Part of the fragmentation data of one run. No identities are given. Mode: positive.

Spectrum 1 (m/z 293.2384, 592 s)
peak_mz:
82.0513,90.9712,158.9630,159.9647,160.1339,160.1938,161.1424,161.9671,167.1395,226.9502,229.7750,269.0497,273.2281,291.1256,291.1562
RA:
7,14,19,8,100,6,31,10,7,23,6,9,9,8,8

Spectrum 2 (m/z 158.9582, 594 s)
peak_mz:
90.9732,111.8483,114.0843,146.0799,147.8488,157.1406
RA:
92,86,80,100,64,76

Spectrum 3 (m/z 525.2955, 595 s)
peak_mz:
136.0031,142.9365,175.9815,226.9602,245.1198,255.0621,260.9506,261.1339,282.1531,286.9472,296.8933,298.3388,387.9523,389.0468,389.9580,400.4107,430.3535,439.2010,459.3987,508.4088,517.7088,522.5873,522.8568,523.2756,523.3393,523.3725,523.6262,525.2903
RA:
15,19,12,18,13,24,14,12,13,25,17,16,13,18,16,16,18,19,17,14,10,19,18,23,15,21,10,100

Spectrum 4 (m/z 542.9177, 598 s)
peak_mz:
120.0054,135.0032,200.9663,227.0295,265.9711,268.9558,270.9796,271.9802,272.9658,293.0721,299.9536,315.0009,362.9361,389.1697,404.9322,405.9501,406.9653,456.8434,459.9412,472.9348,507.7994,539.3552,540.3171,540.4374,541.2566,541.3029,541.3817
RA:
25,100,28,15,27,19,70,20,20,20,29,29,24,12,44,17,19,15,21,19,30,33,23,25,16,28,12

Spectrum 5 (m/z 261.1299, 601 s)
peak_mz:
107.9654,243.2538,255.3132,259.1052,261.1293
RA:
36,30,4,28,100

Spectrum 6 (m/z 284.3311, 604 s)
peak_mz:
100.9865,164.0689,185.9132,187.1173,213.1738,223.2099,238.2512,265.0822,274.1439,282.1866,282.2702,284.3315
RA:
8,6,6,7,9,5,6,6,6,6,7,100

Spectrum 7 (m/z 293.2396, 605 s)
peak_mz:
118.0057,122.0944,143.8518,158.9648,160.1324,160.1590,161.1428,217.1209,226.9473,250.2034,273.2156
RA:
18,27,8,16,100,9,20,29,30,21,17

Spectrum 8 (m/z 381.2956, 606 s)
peak_mz:
114.0885,158.9621,176.0687,203.2040,221.0830,226.9452,233.0786,244.9952,254.0206,257.9724,261.0825,294.9828,303.2922,304.2392,316.1815,334.7862,336.2517,337.1684,379.2050,379.3295,381.2979
RA:
47,37,43,58,36,45,61,27,47,15,5,33,11,37,16,21,17,12,30,54,100

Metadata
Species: Homo sapiens
Mass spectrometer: maXis
Study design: Skin swabs from many body sites of two healthy volunteers were analysed by LC-MS/MS to map the molecular composition of the skin surface in 3D. Beauty products used by the subjects and blanks are also included.
Material: skin swab
Extract: ethanol-water (1:1)
Clinical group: healthy
Method: electrospray ionization (positive), C18 reverse phase, maXis Impact
Study: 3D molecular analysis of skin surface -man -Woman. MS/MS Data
